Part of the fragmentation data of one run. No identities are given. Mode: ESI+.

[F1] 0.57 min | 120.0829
91.0535	11
92.0565	4
94.0772	3
102.0461	17
103.0539	100
104.0565	14
117.0554	8
118.0663	13
120.0793	18

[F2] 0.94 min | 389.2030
129.0661	55
129.1017	75
132.1017	94
141.0656	51
146.0600	48
147.1114	42
166.0845	47
167.0815	88
169.0601	59
186.0866	71
188.0705	100
195.0753	38
197.1267	75
212.1016	63
226.1136	58
231.1703	68
243.1340	69
258.1059	76

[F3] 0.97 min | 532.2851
112.0501	62
112.0691	27
114.0940	22
129.1007	22
141.1033	21
144.0654	22
147.1138	71
159.0921	100
166.0837	28
171.0746	22
187.1090	23
188.0698	91
204.1340	49
205.0961	47
216.0996	22
330.1580	24
390.2124	39
532.2877	51

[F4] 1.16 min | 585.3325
157.1083	18
169.1303	23
188.0697	29
211.1552	34
215.1374	20
282.1908	22
299.2163	30
300.2169	16
321.1056	15
354.1745	44
371.2032	100
372.1995	16
373.2100	16
468.2565	14
499.0139	15
524.2167	15
568.2989	19
585.3322	93

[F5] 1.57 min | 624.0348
455.9894	3
475.9930	3
477.9887	4
540.0047	12
558.0152	4
622.0291	100

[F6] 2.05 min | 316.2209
110.0717	53
129.1016	20
138.0669	13
147.1143	15
159.0935	17
164.1185	18
166.0601	41
171.1486	73
173.1275	100
178.1299	14
199.1027	14
199.1419	16
209.1345	18
217.1535	34
223.1528	17
237.1336	54
251.1466	20
290.1580	25

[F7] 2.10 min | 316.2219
110.0711	100
129.1010	46
130.0855	33
147.1144	26
148.1161	25
159.1125	41
164.1158	24
166.0603	70
171.1495	44
173.1276	95
178.1335	37
209.1386	37
217.1525	27
220.1067	54
223.1522	43
237.1334	73
238.1403	22
258.1415	30

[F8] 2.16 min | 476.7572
110.0701	77
129.0995	40
130.0830	56
147.1125	33
164.1178	30
166.0615	72
167.0669	32
199.1067	46
209.1388	56
211.1307	47
220.1079	38
223.1529	49
227.1031	46
237.1340	100
251.1479	58
258.1452	71
334.1835	39
350.2177	30

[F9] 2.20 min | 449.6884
104.0537	10
110.0706	33
136.0861	17
166.0626	10
173.0891	9
181.1077	39
182.1104	9
192.0772	37
209.1030	100
209.1397	12
210.1052	12
213.0874	24
219.1231	14
230.1131	31
237.1300	10
308.1701	19
330.1306	14
448.1671	10

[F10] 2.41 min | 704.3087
171.0757	26
173.0561	14
229.0819	18
231.0974	100
258.1410	12
274.1012	12
286.1430	12
332.1438	26
337.1460	13
342.1634	13
343.1212	12
355.1616	24
383.1561	27
411.1945	13
456.2101	36
457.2159	18
474.2217	12
704.3126	22

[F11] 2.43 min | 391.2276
120.0803	19
129.1017	100
130.0861	25
141.1014	47
147.1126	27
157.0983	30
159.0915	18
167.0813	23
169.0968	25
173.1295	15
185.0918	25
185.1646	30
186.1227	19
216.0979	32
226.1186	33
244.1281	31
284.1227	29
327.1633	17

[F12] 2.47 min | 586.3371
129.1015	22
141.1015	14
147.1123	31
157.0991	15
185.0923	19
185.1642	100
194.1269	15
201.1244	24
213.1593	44
229.1161	16
245.1164	14
284.1246	18
300.1902	20
305.1295	15
436.7434	25
437.2422	14
480.2604	22
586.3370	21

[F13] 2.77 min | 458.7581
120.0792	42
129.1018	64
130.0857	50
136.0746	54
141.0654	55
143.1176	46
158.0936	66
168.0774	87
169.0627	68
169.1340	47
173.1266	57
187.1450	44
201.1233	50
215.1377	100
231.0994	64
248.1567	77
281.1577	40
444.2804	51

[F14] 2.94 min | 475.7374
110.0699	63
129.1005	54
131.0817	46
136.0752	38
146.0609	100
156.0749	60
159.0763	34
166.0880	23
174.0548	31
183.1119	23
192.0661	25
199.1060	26
201.1235	38
217.1192	28
227.1116	27
229.1169	63
298.1385	36
344.1434	33

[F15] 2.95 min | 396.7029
120.0813	53
126.0597	35
129.1040	46
130.0857	39
136.0755	100
147.1090	33
165.1019	31
173.1269	42
175.1185	34
185.1651	40
198.0967	30
204.0322	36
217.1160	32
227.1034	52
234.1095	67
235.1205	31
237.1235	44
271.1293	37

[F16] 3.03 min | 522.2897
129.1018	38
141.1007	14
157.0968	40
169.0962	15
185.0916	19
185.1642	100
186.1676	22
213.1592	54
226.1179	19
244.1275	30
256.1281	17
284.1219	39
300.1887	13
371.1537	15
372.6965	32
412.2200	14
416.2120	15
513.2621	14

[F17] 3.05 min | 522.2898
120.0802	12
129.1021	43
136.0747	14
141.0998	11
157.0953	19
185.0917	21
185.1644	100
201.1215	18
213.1585	47
216.1217	12
226.1171	18
244.1298	18
279.1318	12
284.1236	16
371.1559	12
372.6980	15
373.1954	14
412.2197	13

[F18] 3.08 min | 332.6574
110.0711	72
120.0807	37
135.0673	12
136.0758	73
137.0799	7
146.0607	7
156.0765	100
157.0790	14
162.1024	6
166.0590	7
174.0909	21
192.1015	15
193.0967	6
207.1231	9
217.1319	6
235.1182	36
237.1221	33
253.1293	19

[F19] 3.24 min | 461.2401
110.0716	4
116.0699	12
120.0793	25
136.0756	4
155.0804	4
157.1339	3
159.0895	7
176.1073	11
181.0969	5
186.0925	3
187.1064	4
201.1220	5
203.0836	3
213.1232	100
214.1261	12
215.1316	5
221.1287	6
231.1109	4

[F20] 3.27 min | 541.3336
129.1012	9
136.0739	7
155.0813	8
185.1646	49
186.1646	9
213.1587	41
215.1382	100
216.1410	11
225.1221	16
228.1340	8
244.1297	14
253.1161	10
295.1288	37
296.1297	12
312.1541	22
327.1992	16
329.1814	17
541.3364	10

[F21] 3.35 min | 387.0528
107.0481	8
120.0821	7
121.0649	28
129.1022	12
176.9993	7
195.0096	9
202.9782	13
218.9931	9
220.9894	100
221.9926	11
230.9853	27
234.9690	7
238.9991	57
240.0026	9
351.0299	25
352.0351	7
369.0404	9
387.0484	7

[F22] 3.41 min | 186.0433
47.9702	16
91.0500	13
93.0747	17
103.0534	45
107.0484	93
108.0559	21
121.0645	100
132.9960	80
133.0221	15
136.9876	14
149.0593	24
151.0044	23
156.9959	25
157.0765	13
159.0091	48
161.0281	16
175.9796	16
177.0201	42

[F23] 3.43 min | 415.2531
120.0804	57
129.1016	78
138.0902	51
143.1184	58
159.0928	48
159.1113	65
173.1268	100
185.1651	49
199.1789	48
201.1235	66
202.1058	60
205.0191	80
213.1607	54
215.1386	56
223.0263	64
229.1535	46
241.0387	65
260.0875	49

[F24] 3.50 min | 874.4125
185.0939	6
189.1255	7
201.1213	7
213.0878	9
284.1239	14
286.1405	6
304.1493	9
343.1251	11
355.1573	7
361.1358	6
383.1895	8
401.2020	100
402.2060	23
456.2069	17
474.2162	7
502.2496	17
757.3301	8
874.4128	15

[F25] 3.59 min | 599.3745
129.1021	33
136.0764	28
156.0765	21
185.1627	68
187.1071	94
197.1265	18
213.1585	76
215.1409	38
229.1549	56
243.1328	43
270.1845	20
296.1954	100
297.2007	28
313.1921	23
314.2062	86
395.2608	25
413.2707	26
555.3061	45

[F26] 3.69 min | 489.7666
120.0807	100
129.1019	68
136.0747	14
159.1128	12
183.1123	27
185.0558	18
185.1279	10
186.1267	17
188.0696	13
200.1384	30
201.1225	39
202.0813	18
205.0959	15
213.0494	17
229.1165	46
230.0766	59
306.1468	15
343.1588	37

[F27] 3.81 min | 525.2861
110.0749	7
120.0810	12
129.1004	15
136.0749	24
169.1306	9
173.1302	11
185.0957	6
206.0940	6
213.1232	6
215.1417	7
217.1432	6
227.0998	6
229.1496	8
235.1079	9
244.1264	7
249.1207	9
312.1887	8
525.2863	100

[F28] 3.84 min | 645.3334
110.0706	19
129.1019	16
143.1150	13
156.0754	43
166.0605	25
181.1073	20
182.1127	14
186.1203	12
192.0749	40
209.1021	100
210.1049	22
229.1527	17
298.1399	16
322.1854	35
323.1877	15
346.1764	12
423.2311	39
645.3292	15

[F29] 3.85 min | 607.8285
110.0704	68
120.0794	37
129.1010	100
156.0758	89
159.0900	52
171.1123	30
183.1480	40
197.1642	28
201.1234	52
209.1022	31
215.1383	98
218.1489	31
226.1600	27
229.1523	33
235.1112	30
255.1455	29
331.1762	29
346.1230	30

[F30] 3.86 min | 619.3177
120.0800	10
178.0718	13
199.1806	9
287.9450	11
289.9409	12
292.9257	10
331.9539	18
333.9518	9
351.9583	14
393.9701	19
413.9737	23
415.9710	18
455.9851	21
475.9934	17
477.9899	50
478.9841	12
540.0035	100
558.0153	43

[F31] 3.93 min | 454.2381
110.0711	94
120.0810	55
129.1015	11
141.1018	32
156.0761	100
169.0971	45
183.1157	16
199.1049	14
200.1373	18
223.1547	17
229.1545	46
255.1446	17
262.1302	18
280.1396	81
281.1424	14
365.2263	14
393.2220	22
423.2339	14

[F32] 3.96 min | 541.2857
110.0713	18
120.0795	25
129.1011	32
136.0749	39
141.1019	27
146.0602	40
156.0764	100
169.0970	67
186.1218	20
187.1414	22
199.1822	21
207.1133	54
215.1384	27
255.1455	23
298.1407	25
423.2330	34
424.2336	21
445.2078	18

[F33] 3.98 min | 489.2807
116.0729	39
120.0805	87
129.1020	100
136.0735	58
138.0909	59
169.1317	39
173.1277	39
199.1102	42
199.1413	43
199.1798	37
201.1208	67
203.0797	45
229.1161	41
229.1485	45
263.1393	56
289.1148	45
333.1089	70
379.1522	51

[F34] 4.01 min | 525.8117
116.0701	18
129.1042	28
130.1049	18
136.0757	70
173.1267	100
187.1047	20
199.1060	25
201.1223	35
215.1387	39
227.1018	65
228.1689	18
229.1179	16
229.1540	54
237.1222	31
251.1026	17
295.1638	20
326.1668	21
425.7543	23

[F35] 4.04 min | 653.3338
110.0722	7
120.0792	12
129.1022	9
130.0473	6
137.0597	6
164.0705	7
166.0859	8
201.1242	11
213.1264	7
215.1389	16
227.1726	6
231.1028	6
263.0994	7
311.0793	6
386.1270	6
427.2168	7
531.2635	7
653.3344	100

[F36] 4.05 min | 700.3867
120.0793	18
129.1050	16
134.0903	12
170.0811	14
183.1118	14
187.1427	53
197.1301	13
199.1080	13
201.1233	12
215.1385	28
216.1344	16
229.1552	100
230.0777	16
250.1077	15
263.0985	16
314.2098	13
329.1492	12
358.1339	19

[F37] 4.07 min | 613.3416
120.0794	7
129.1017	7
136.0761	6
137.0574	5
157.0984	6
175.0873	4
187.1053	5
201.0833	5
201.1225	4
203.1362	5
229.1522	14
253.1178	4
258.1157	5
270.1738	5
286.1412	4
333.1154	4
593.3244	5
613.3408	100

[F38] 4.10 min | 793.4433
129.1006	19
136.0745	20
159.0934	20
173.1265	39
201.1250	36
227.1084	26
229.1541	24
244.1302	100
261.1554	19
301.1161	19
316.1456	29
348.1375	21
357.1762	21
391.1926	26
573.2986	28
591.3151	40
592.3115	32
793.4414	41

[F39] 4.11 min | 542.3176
110.0716	9
120.0791	11
136.0758	6
156.0771	22
171.1134	7
173.0925	16
183.0756	6
185.1647	26
187.0723	6
201.0866	18
209.1008	5
213.1583	6
227.1121	15
229.1537	100
230.1579	13
342.2363	5
397.2204	5
461.2993	8

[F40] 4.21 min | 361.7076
110.0720	19
120.0806	67
129.1016	100
146.0824	15
147.0872	14
162.0924	17
166.0845	15
173.1271	61
180.1014	28
184.1073	24
201.1030	16
209.0918	26
226.1175	34
230.1141	15
231.1500	15
244.1285	41
329.1465	20
359.1587	27

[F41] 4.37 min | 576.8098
120.0809	67
129.1041	32
130.0889	36
136.0771	32
143.1159	30
157.1333	30
159.0905	52
169.0992	100
180.1026	41
185.1274	28
186.1244	33
189.1216	40
209.1041	71
215.1397	32
217.1206	29
286.1753	30
298.1450	49
322.1924	46

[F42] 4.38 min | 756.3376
119.0518	13
120.0801	20
136.0746	100
156.0751	12
229.1553	16
234.1243	32
249.1605	19
265.1216	19
283.1263	31
286.1317	14
296.1965	19
303.1719	14
327.2040	16
359.1720	17
431.1223	12
458.1288	12
525.2374	13
616.7805	16

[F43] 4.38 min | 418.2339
120.0816	15
124.0748	10
143.1180	7
159.0879	11
180.1012	54
185.1621	7
188.0717	14
193.0972	24
205.0963	7
243.1117	7
247.1435	9
249.1598	14
292.2271	14
293.1499	26
294.1565	100
295.0784	9
295.1634	10
418.2333	21

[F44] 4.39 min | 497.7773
102.0567	13
120.0797	19
126.0528	16
129.1032	20
156.1001	12
169.1333	10
171.1141	11
180.1027	16
183.1106	11
185.0925	10
195.1123	14
201.1261	26
215.1395	100
216.1394	23
217.0826	11
227.1748	11
229.1549	12
243.1317	17

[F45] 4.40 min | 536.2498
105.0720	38
110.0705	58
120.0822	95
129.1018	46
130.0868	41
133.0639	37
144.0636	45
157.0681	45
157.0968	40
166.0823	39
180.1024	100
187.1422	39
201.1202	45
208.1029	49
215.1369	91
226.1577	43
229.1539	59
304.1696	38

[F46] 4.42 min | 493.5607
110.0707	100
120.0803	47
129.1035	19
136.0756	80
159.0762	18
166.0615	16
166.0842	16
180.1010	66
187.1075	19
193.1010	23
201.1242	19
225.0958	21
229.1567	19
235.1145	24
237.1229	61
265.1211	21
303.1762	18
400.1540	18

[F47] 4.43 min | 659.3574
120.0807	11
129.1021	11
147.0765	14
157.0610	30
159.0766	12
175.0715	17
226.1547	36
228.0983	46
229.1547	100
230.1580	12
246.1087	20
268.1287	12
286.1401	8
313.1856	8
333.1406	14
376.2199	13
493.2912	9
511.2852	9

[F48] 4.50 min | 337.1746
106.0661	3
124.0776	13
125.0803	5
136.0755	34
137.0437	3
137.0783	4
144.0788	4
148.0741	3
164.0703	100
165.0737	10
169.0955	4
180.1004	5
182.0819	22
191.1037	3
199.1228	4

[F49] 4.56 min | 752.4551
120.0808	18
129.0993	14
136.0754	31
185.1628	30
213.0843	25
213.1655	25
215.1387	100
216.1414	30
229.1211	15
237.1216	14
271.1771	15
286.1749	17
300.1503	20
326.2329	20
373.1758	16
427.2163	57
428.2194	21
540.2968	19

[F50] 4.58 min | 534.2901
120.0790	32
124.0732	43
129.1023	71
130.0617	30
136.0757	55
162.1102	44
173.1286	66
180.1000	100
183.1003	30
187.1071	32
201.1174	42
227.1055	31
228.0950	35
252.1349	30
274.1249	34
303.1700	47
305.1458	30
342.1480	28

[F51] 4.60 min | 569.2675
110.0714	44
120.0798	37
129.1019	13
136.0747	37
175.0921	13
181.1025	13
183.1099	16
200.1379	13
207.1228	39
229.1179	21
229.1503	17
235.1179	34
237.1209	100
238.1289	14
265.1165	13
369.1705	14
382.1837	13
567.3011	23

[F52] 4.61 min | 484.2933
110.0697	37
120.0792	28
129.1009	21
136.0759	22
156.0766	24
159.0926	14
180.1006	34
181.1032	14
197.1267	13
206.1196	20
230.1340	16
242.1502	22
269.1960	18
318.2146	15
359.1558	14
438.2928	33
439.2942	21
484.2975	100

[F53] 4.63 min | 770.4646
201.1231	21
215.1386	100
216.1412	11
227.1753	11
229.1180	67
296.1967	16
316.1858	28
328.2204	19
330.1635	23
342.2016	65
343.2065	13
439.2528	12
443.2490	23
444.2494	14
455.2842	11
538.3207	25
556.3317	47
557.3322	15

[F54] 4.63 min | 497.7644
120.0805	48
129.1021	63
136.0768	16
156.0741	19
166.0839	15
180.1009	100
205.0864	24
215.1376	21
219.1472	16
229.1539	22
231.1086	16
263.1064	13
276.1694	14
303.1726	28
373.1353	12
373.1666	12
384.1821	13
396.1351	12

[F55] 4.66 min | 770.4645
180.1004	26
201.1223	27
215.1398	100
229.1189	94
229.1528	24
263.1381	22
301.1566	26
316.1862	51
328.2226	33
342.2010	49
411.2512	23
425.2389	22
443.2459	43
455.2906	24
528.3510	25
538.3192	31
556.3343	31
557.3326	27

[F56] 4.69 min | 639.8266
120.0798	100
129.1007	42
136.0752	35
159.0908	30
180.1016	50
182.0777	32
201.1284	27
209.1299	39
216.1387	34
217.0970	49
228.1345	50
248.1609	28
262.1195	47
278.1193	32
342.1700	42
344.2130	29
434.2348	29
601.2741	35

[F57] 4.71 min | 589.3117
120.0809	16
129.1033	21
133.0859	15
136.0724	15
183.1483	14
201.1219	15
215.1374	26
229.1521	19
243.1271	15
251.1459	13
261.1292	17
282.1492	13
329.0916	15
345.1402	17
586.3049	20
586.8019	29
587.3031	25
589.3091	100

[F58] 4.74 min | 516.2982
120.0799	25
129.1019	57
131.0805	59
132.0811	20
152.1070	26
159.0921	53
170.0603	22
171.1140	29
180.1014	100
183.1120	25
186.0885	20
186.1224	21
189.1222	32
204.1367	21
205.1026	26
254.1497	21
258.1484	24
489.2778	21

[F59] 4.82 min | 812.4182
120.0794	27
166.0838	12
171.1098	18
199.1071	37
215.1420	24
233.1636	24
261.1567	39
282.1450	15
318.1658	100
319.1668	19
320.1627	11
330.1800	13
348.1922	24
363.2064	20
403.1623	12
407.1595	12
658.3295	10
812.4107	29

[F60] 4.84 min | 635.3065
229.1534	3
343.1648	100
344.1673	23
345.1679	4
466.2305	4
467.2381	5
510.2221	6
511.2294	4
633.3362	12
635.3078	16

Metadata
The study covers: Homo sapiens, Rattus norvegicus
Acquired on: maXis
Preparation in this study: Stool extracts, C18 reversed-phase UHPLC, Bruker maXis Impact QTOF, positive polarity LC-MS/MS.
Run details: material: stool; method: C18 RP-UHPLC, positive mode, Bruker maXis Impact
Project: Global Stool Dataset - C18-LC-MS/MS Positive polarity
